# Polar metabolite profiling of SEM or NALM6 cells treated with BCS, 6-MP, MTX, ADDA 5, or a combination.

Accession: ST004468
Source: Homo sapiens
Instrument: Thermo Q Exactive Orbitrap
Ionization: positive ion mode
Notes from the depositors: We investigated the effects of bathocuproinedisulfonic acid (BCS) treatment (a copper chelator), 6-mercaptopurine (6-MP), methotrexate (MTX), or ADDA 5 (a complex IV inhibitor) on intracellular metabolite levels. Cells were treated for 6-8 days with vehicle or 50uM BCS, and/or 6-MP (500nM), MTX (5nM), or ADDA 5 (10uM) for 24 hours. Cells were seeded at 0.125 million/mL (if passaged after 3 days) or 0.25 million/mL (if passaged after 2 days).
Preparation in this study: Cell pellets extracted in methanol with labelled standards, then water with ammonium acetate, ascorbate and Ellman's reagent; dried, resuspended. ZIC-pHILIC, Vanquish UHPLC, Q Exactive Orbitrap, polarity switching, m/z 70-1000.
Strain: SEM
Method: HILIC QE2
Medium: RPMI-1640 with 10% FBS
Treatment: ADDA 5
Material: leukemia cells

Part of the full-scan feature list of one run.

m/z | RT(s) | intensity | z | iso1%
127.098 | 349 | 1.6e5 | - | -
271.038 | 351 | 4.1e5 | - | -
332.097 | 351 | 3.6e5 | - | -
288.090 | 351 | 3.5e5 | - | -
124.083 | 354 | 1.3e6 | - | -
124.103 | 354 | 1.7e5 | - | -
88.022 | 355 | 1.5e5 | - | -
309.065 | 356 | 1.3e6 | - | -
168.011 | 356 | 1.3e6 | - | -
364.989 | 356 | 1.0e6 | - | -
367.005 | 356 | 9.7e5 | - | -
245.076 | 356 | 8.5e5 | - | -
149.071 | 356 | 6.7e5 | - | -
193.108 | 356 | 6.2e5 | - | -
343.113 | 356 | 6.0e5 | - | -
370.273 | 356 | 5.9e5 | - | -
124.051 | 356 | 5.6e5 | - | -
269.076 | 356 | 5.6e5 | - | -
153.066 | 356 | 5.0e5 | - | -
191.093 | 356 | 4.9e5 | - | -
225.069 | 356 | 4.9e5 | - | -
359.108 | 356 | 4.6e5 | - | -
340.114 | 356 | 4.4e5 | - | -
413.082 | 356 | 3.7e5 | - | -
205.108 | 356 | 3.5e5 | - | -
242.066 | 356 | 3.5e5 | - | -
209.103 | 356 | 3.4e5 | - | -
150.066 | 356 | 3.4e5 | - | -
385.069 | 356 | 3.3e5 | - | -
98.075 | 356 | 3.3e5 | - | -
385.087 | 356 | 3.3e5 | - | -
178.098 | 356 | 3.2e5 | - | -
207.124 | 356 | 2.9e5 | - | -
246.061 | 356 | 2.8e5 | - | -
216.124 | 356 | 2.7e5 | - | -
384.086 | 356 | 2.6e5 | - | -
209.092 | 356 | 2.6e5 | - | -
341.098 | 356 | 2.5e5 | - | -
162.103 | 356 | 2.3e5 | - | -
236.114 | 356 | 2.1e5 | - | -
241.082 | 356 | 2.0e5 | - | -
207.088 | 356 | 2.0e5 | - | -
232.119 | 356 | 2.0e5 | - | -
176.082 | 356 | 2.0e5 | - | -
211.119 | 356 | 1.9e5 | - | -
190.098 | 356 | 1.9e5 | - | -
369.092 | 356 | 1.9e5 | - | -
187.098 | 356 | 1.9e5 | - | -
173.082 | 356 | 1.8e5 | - | -
166.061 | 356 | 1.8e5 | - | -
180.113 | 356 | 1.8e5 | - | -
227.103 | 356 | 1.7e5 | - | -
186.087 | 356 | 1.7e5 | - | -
259.130 | 356 | 1.6e5 | - | -
137.090 | 356 | 1.6e5 | - | -
167.101 | 356 | 1.5e5 | - | -
119.082 | 358 | 1.4e6 | - | -
111.067 | 358 | 1.4e6 | - | -
115.050 | 358 | 1.2e6 | - | -
76.039 | 358 | 1.2e6 | - | -
87.055 | 358 | 1.2e6 | - | -
245.065 | 358 | 1.1e6 | 1 | 12
112.051 | 358 | 1.1e6 | - | -
100.087 | 358 | 1.1e6 | - | -
86.079 | 358 | 9.8e5 | - | -
115.087 | 358 | 9.4e5 | - | -
128.082 | 358 | 9.3e5 | - | -
117.066 | 358 | 8.1e5 | - | -
107.060 | 358 | 8.1e5 | - | -
158.092 | 358 | 7.3e5 | - | -
169.108 | 358 | 6.8e5 | - | -
130.098 | 358 | 6.6e5 | - | -
84.056 | 358 | 6.3e5 | - | -
225.087 | 358 | 6.1e5 | - | -
167.129 | 358 | 5.8e5 | - | -
99.092 | 358 | 5.1e5 | - | -
207.077 | 358 | 4.9e5 | - | -
183.124 | 358 | 4.5e5 | - | -
86.084 | 358 | 4.2e5 | - | -
114.103 | 358 | 4.1e5 | - | -
116.082 | 358 | 4.0e5 | - | -
89.071 | 358 | 4.0e5 | - | -
141.077 | 358 | 3.6e5 | - | -
253.082 | 358 | 3.5e5 | - | -
420.331 | 358 | 3.4e5 | - | -
125.092 | 358 | 2.9e5 | - | -
399.103 | 358 | 2.6e5 | - | -
171.124 | 358 | 2.3e5 | - | -
561.074 | 358 | 2.0e5 | - | -
224.114 | 358 | 2.0e5 | - | -
191.129 | 358 | 1.9e5 | - | -
113.107 | 358 | 1.8e5 | - | -
157.108 | 358 | 1.7e5 | - | -
238.130 | 358 | 1.7e5 | - | -
537.092 | 358 | 1.6e5 | - | -
80.049 | 358 | 1.6e5 | - | -
124.099 | 358 | 1.6e5 | - | -
283.038 | 359 | 6.2e5 | - | -
263.076 | 361 | 9.9e5 | 1 | 16
351.010 | 361 | 3.3e5 | - | -
210.135 | 361 | 3.0e5 | - | -
272.124 | 361 | 2.1e5 | - | -
218.140 | 361 | 1.7e5 | - | -
192.124 | 362 | 1.7e6 | - | -
103.087 | 362 | 1.6e6 | - | -
190.109 | 362 | 1.4e6 | - | -
150.103 | 362 | 9.0e5 | - | -
194.140 | 362 | 6.8e5 | - | -
208.119 | 362 | 6.3e5 | - | -
177.114 | 362 | 6.1e5 | - | -
231.135 | 362 | 5.2e5 | - | -
131.082 | 362 | 4.7e5 | - | -
138.116 | 362 | 4.5e5 | - | -
219.135 | 362 | 4.0e5 | - | -
100.112 | 362 | 4.0e5 | - | -
180.124 | 362 | 3.7e5 | - | -
206.140 | 362 | 3.5e5 | - | -
179.129 | 362 | 3.5e5 | - | -
233.151 | 362 | 3.4e5 | - | -
249.145 | 362 | 3.2e5 | - | -
222.135 | 362 | 3.1e5 | - | -
155.129 | 362 | 3.0e5 | - | -
152.101 | 362 | 2.9e5 | - | -
162.076 | 362 | 2.7e5 | - | -
169.145 | 362 | 2.3e5 | - | -
127.106 | 362 | 2.0e5 | - | -
258.146 | 362 | 1.6e5 | - | -
208.156 | 362 | 1.6e5 | - | -
481.048 | 365 | 5.1e5 | - | -
72.068 | 367 | 5.2e5 | - | -
760.583 | 367 | 2.6e5 | - | -
150.027 | 367 | 1.8e5 | - | -
277.103 | 367 | 1.7e5 | - | -
135.080 | 367 | 1.7e5 | - | -
418.961 | 368 | 1.4e6 | - | -
111.067 | 368 | 1.4e6 | - | -
814.933 | 368 | 9.7e5 | - | -
107.060 | 368 | 8.3e5 | - | -
173.056 | 368 | 3.4e5 | - | -
198.076 | 368 | 2.1e5 | - | -
299.123 | 368 | 1.8e5 | - | -
141.114 | 368 | 1.6e5 | - | -
290.087 | 368 | 1.5e5 | - | -
103.087 | 371 | 1.6e6 | - | -
92.110 | 371 | 1.5e6 | - | -
128.118 | 371 | 1.4e6 | - | -
74.060 | 371 | 7.0e5 | - | -
88.076 | 371 | 6.4e5 | - | -
160.060 | 371 | 4.4e5 | - | -
130.061 | 371 | 1.8e5 | - | -
124.096 | 371 | 1.6e5 | - | -
138.049 | 373 | 1.7e6 | - | -
99.068 | 374 | 3.5e5 | - | -
189.074 | 374 | 2.7e5 | - | -
118.065 | 374 | 1.7e5 | - | -
135.080 | 374 | 1.6e5 | - | -
113.023 | 376 | 3.9e5 | - | -
109.063 | 379 | 1.7e6 | - | -
216.087 | 379 | 1.6e6 | 1 | 10
192.050 | 379 | 1.3e6 | - | -
199.108 | 379 | 1.3e6 | - | -
213.087 | 379 | 8.1e5 | - | -
155.069 | 379 | 8.0e5 | - | -
104.053 | 379 | 7.1e5 | - | -
137.045 | 379 | 2.4e5 | - | -
107.065 | 379 | 2.4e5 | - | -
140.044 | 379 | 2.4e5 | - | -
185.165 | 379 | 1.8e5 | - | -
210.061 | 379 | 1.6e5 | - | -
111.092 | 381 | 1.7e6 | - | -
143.082 | 381 | 8.2e5 | - | -
158.068 | 381 | 7.9e5 | - | -
216.134 | 381 | 7.0e5 | - | -
72.044 | 381 | 5.4e5 | - | -
121.069 | 381 | 4.4e5 | - | -
217.119 | 381 | 4.3e5 | - | -
217.082 | 381 | 4.0e5 | - | -
245.151 | 381 | 2.2e5 | - | -
121.076 | 381 | 2.1e5 | - | -
123.092 | 381 | 2.0e5 | - | -
205.120 | 381 | 2.0e5 | - | -
172.072 | 381 | 1.9e5 | - | -
172.067 | 381 | 1.9e5 | - | -
261.145 | 381 | 1.9e5 | - | -
157.072 | 381 | 1.8e5 | - | -
191.129 | 381 | 1.8e5 | - | -
218.140 | 381 | 1.6e5 | - | -
814.933 | 383 | 9.6e5 | 1 | 38
262.092 | 383 | 8.8e5 | 1 | 11
112.051 | 383 | 7.0e5 | - | -
319.065 | 383 | 6.2e5 | - | -
516.038 | 383 | 2.5e5 | - | -
438.124 | 383 | 1.9e5 | - | -
234.135 | 384 | 1.6e5 | - | -
445.108 | 386 | 1.5e6 | - | -
189.087 | 386 | 4.4e5 | - | -
410.073 | 386 | 3.3e5 | - | -
114.103 | 386 | 3.2e5 | - | -
272.087 | 386 | 3.0e5 | - | -
276.071 | 386 | 2.7e5 | - | -
428.083 | 386 | 2.7e5 | - | -
788.615 | 386 | 2.4e5 | 1 | 73
273.108 | 386 | 2.0e5 | - | -
240.050 | 386 | 1.6e5 | - | -
99.055 | 387 | 1.8e6 | - | -
113.071 | 387 | 1.4e6 | - | -
85.040 | 387 | 1.3e6 | - | -
99.079 | 387 | 1.1e6 | - | -
87.055 | 387 | 1.1e6 | - | -
76.039 | 387 | 1.1e6 | - | -
115.087 | 387 | 1.1e6 | - | -
155.093 | 387 | 1.0e6 | - | -
74.060 | 387 | 1.0e6 | - | -
73.076 | 387 | 1.0e6 | - | -
117.066 | 387 | 9.6e5 | - | -
102.066 | 387 | 9.6e5 | - | -
111.067 | 387 | 9.5e5 | - | -
114.066 | 387 | 9.0e5 | - | -
115.050 | 387 | 8.7e5 | - | -
128.082 | 387 | 8.2e5 | - | -
100.087 | 387 | 7.7e5 | - | -
131.082 | 387 | 7.6e5 | - | -
130.098 | 387 | 7.3e5 | - | -
158.092 | 387 | 7.2e5 | - | -
95.060 | 387 | 6.6e5 | - | -
99.092 | 387 | 6.5e5 | - | -
107.060 | 387 | 6.4e5 | - | -
116.082 | 387 | 5.9e5 | - | -
89.071 | 387 | 5.4e5 | - | -
75.055 | 387 | 5.3e5 | - | -
84.056 | 387 | 5.1e5 | - | -
144.077 | 387 | 4.7e5 | - | -
217.045 | 387 | 4.5e5 | - | -
145.097 | 387 | 4.2e5 | - | -
170.092 | 387 | 4.1e5 | - | -
141.077 | 387 | 3.8e5 | - | -
129.066 | 387 | 3.8e5 | - | -
156.113 | 387 | 3.4e5 | - | -
172.108 | 387 | 3.3e5 | - | -
256.056 | 387 | 3.3e5 | - | -
144.113 | 387 | 3.2e5 | - | -
100.051 | 387 | 3.1e5 | - | -
117.102 | 387 | 2.5e5 | - | -
146.092 | 387 | 2.4e5 | - | -
169.072 | 387 | 2.3e5 | - | -
210.099 | 387 | 1.8e5 | - | -
80.049 | 387 | 1.8e5 | - | -
174.088 | 387 | 1.7e5 | - | -
194.093 | 387 | 1.7e5 | - | -
226.130 | 387 | 1.6e5 | - | -
133.061 | 387 | 1.6e5 | - | -
119.082 | 392 | 1.5e6 | - | -
128.118 | 392 | 1.5e6 | - | -
103.058 | 392 | 7.7e5 | - | -
74.096 | 392 | 3.7e5 | - | -
79.021 | 393 | 7.5e5 | - | -
84.044 | 393 | 7.4e5 | - | -
460.042 | 395 | 3.9e5 | - | -
215.074 | 395 | 1.7e5 | - | -
178.050 | 398 | 1.9e5 | - | -
494.123 | 398 | 1.6e5 | - | -
214.071 | 401 | 1.8e6 | - | -
225.087 | 401 | 8.0e5 | - | -
177.087 | 401 | 3.3e5 | - | -
187.071 | 401 | 2.7e5 | - | -
102.128 | 401 | 2.5e5 | - | -
380.090 | 402 | 1.0e6 | - | -
152.057 | 402 | 5.2e5 | - | -
101.035 | 404 | 1.0e6 | - | -
76.039 | 404 | 9.2e5 | - | -
86.084 | 404 | 4.6e5 | - | -
102.074 | 404 | 3.4e5 | - | -
99.068 | 404 | 3.4e5 | - | -
98.074 | 404 | 2.4e5 | - | -
146.045 | 405 | 7.3e5 | - | -
178.123 | 405 | 3.5e5 | - | -
239.139 | 405 | 2.4e5 | - | -
218.066 | 405 | 2.3e5 | - | -
128.034 | 405 | 2.1e5 | - | -
264.108 | 405 | 1.9e5 | - | -
186.087 | 405 | 1.9e5 | - | -
132.066 | 405 | 1.9e5 | - | -
225.098 | 405 | 1.6e5 | - | -
166.071 | 405 | 1.5e5 | - | -
100.112 | 407 | 1.1e6 | - | -
104.071 | 407 | 4.9e5 | - | -
134.081 | 407 | 3.2e5 | - | -
99.075 | 408 | 1.3e6 | - | -
100.063 | 408 | 1.1e6 | - | -
129.102 | 410 | 2.8e5 | - | -
418.961 | 411 | 7.9e5 | - | -
493.120 | 411 | 6.9e5 | - | -
203.139 | 411 | 5.0e5 | - | -
385.069 | 411 | 4.2e5 | 1 | 19
410.101 | 411 | 3.3e5 | - | -
561.074 | 411 | 2.4e5 | - | -
381.094 | 411 | 2.0e5 | - | -
591.085 | 411 | 1.8e5 | - | -
289.055 | 411 | 1.6e5 | - | -
188.055 | 411 | 1.5e5 | - | -
300.069 | 412 | 7.1e5 | - | -
260.076 | 412 | 5.4e5 | - | -
269.099 | 412 | 4.7e5 | - | -
212.055 | 412 | 3.2e5 | - | -
126.055 | 412 | 2.9e5 | - | -
446.112 | 412 | 2.8e5 | - | -
836.914 | 412 | 2.8e5 | 1 | 43
242.066 | 412 | 2.5e5 | - | -
276.107 | 412 | 2.1e5 | - | -
246.108 | 412 | 2.1e5 | - | -
246.097 | 412 | 2.0e5 | - | -
467.090 | 412 | 1.6e5 | - | -
234.077 | 412 | 1.5e5 | - | -
97.076 | 418 | 6.9e5 | - | -
124.082 | 418 | 4.9e5 | - | -
182.045 | 420 | 7.3e5 | - | -
87.092 | 421 | 6.8e5 | - | -
339.129 | 421 | 4.0e5 | 1 | 22
117.066 | 421 | 3.8e5 | - | -
200.055 | 421 | 3.0e5 | - | -
130.098 | 421 | 2.9e5 | - | -
116.082 | 421 | 2.7e5 | - | -
440.943 | 421 | 2.3e5 | - | -
170.045 | 421 | 1.7e5 | - | -
278.087 | 423 | 8.1e5 | 1 | 11
202.119 | 423 | 5.7e5 | - | -
228.196 | 423 | 4.6e5 | - | -
192.050 | 423 | 3.6e5 | - | -
134.081 | 423 | 2.5e5 | - | -
196.108 | 423 | 2.3e5 | - | -
721.505 | 423 | 2.2e5 | - | -
113.107 | 423 | 1.9e5 | - | -
367.134 | 423 | 1.7e5 | - | -
292.114 | 423 | 1.6e5 | - | -
461.358 | 423 | 1.5e5 | - | -
260.124 | 423 | 1.5e5 | - | -
103.039 | 424 | 1.6e6 | - | -
77.091 | 424 | 1.5e6 | - | -
100.112 | 424 | 1.3e6 | - | -
72.081 | 424 | 7.4e5 | - | -
85.028 | 424 | 5.4e5 | - | -
120.061 | 424 | 4.8e5 | - | -
74.096 | 424 | 4.1e5 | - | -
173.201 | 424 | 2.0e5 | - | -
353.098 | 424 | 1.8e5 | - | -
327.118 | 424 | 1.7e5 | - | -
396.161 | 424 | 1.6e5 | - | -
97.076 | 427 | 5.7e5 | - | -
165.087 | 427 | 1.6e5 | - | -
79.021 | 429 | 6.8e5 | - | -
393.150 | 429 | 3.1e5 | - | -
146.165 | 429 | 1.9e5 | - | -
196.027 | 429 | 1.6e5 | - | -
165.051 | 433 | 1.2e6 | - | -
116.066 | 433 | 6.9e5 | - | -
295.053 | 433 | 4.5e5 | - | -
116.065 | 433 | 3.5e5 | - | -
181.028 | 433 | 3.1e5 | - | -
205.191 | 433 | 2.0e5 | - | -
140.002 | 433 | 1.8e5 | - | -
383.101 | 435 | 2.2e5 | - | -
73.076 | 436 | 1.3e6 | - | -
97.076 | 436 | 1.3e6 | - | -
110.071 | 436 | 1.1e6 | - | -
87.092 | 436 | 1.1e6 | - | -
99.055 | 436 | 7.2e5 | - | -
128.118 | 436 | 7.1e5 | - | -
113.071 | 436 | 6.3e5 | - | -
103.087 | 436 | 6.3e5 | - | -
117.066 | 436 | 5.9e5 | - | -
130.098 | 436 | 4.9e5 | - | -
115.087 | 436 | 4.5e5 | - | -
87.055 | 436 | 4.3e5 | - | -
158.093 | 436 | 4.1e5 | - | -
131.082 | 436 | 4.0e5 | - | -
95.060 | 436 | 3.9e5 | - | -
114.066 | 436 | 3.6e5 | - | -
146.081 | 436 | 2.6e5 | - | -
133.079 | 436 | 1.8e5 | - | -
126.103 | 438 | 9.1e5 | - | -
121.081 | 438 | 8.4e5 | - | -
111.092 | 438 | 7.2e5 | - | -
242.113 | 438 | 6.8e5 | - | -
204.106 | 438 | 5.6e5 | - | -
317.097 | 438 | 5.6e5 | - | -
161.092 | 438 | 5.4e5 | - | -
241.154 | 438 | 4.5e5 | - | -
176.092 | 438 | 4.2e5 | - | -
170.092 | 438 | 3.7e5 | - | -
261.144 | 438 | 3.7e5 | - | -
325.064 | 438 | 3.5e5 | - | -
228.098 | 438 | 2.9e5 | - | -
129.066 | 438 | 2.7e5 | - | -
268.129 | 438 | 2.6e5 | - | -
200.103 | 438 | 2.4e5 | - | -
157.097 | 438 | 2.4e5 | - | -
323.087 | 438 | 2.3e5 | - | -
147.076 | 438 | 2.3e5 | - | -
205.118 | 438 | 2.2e5 | - | -
141.077 | 438 | 1.9e5 | - | -
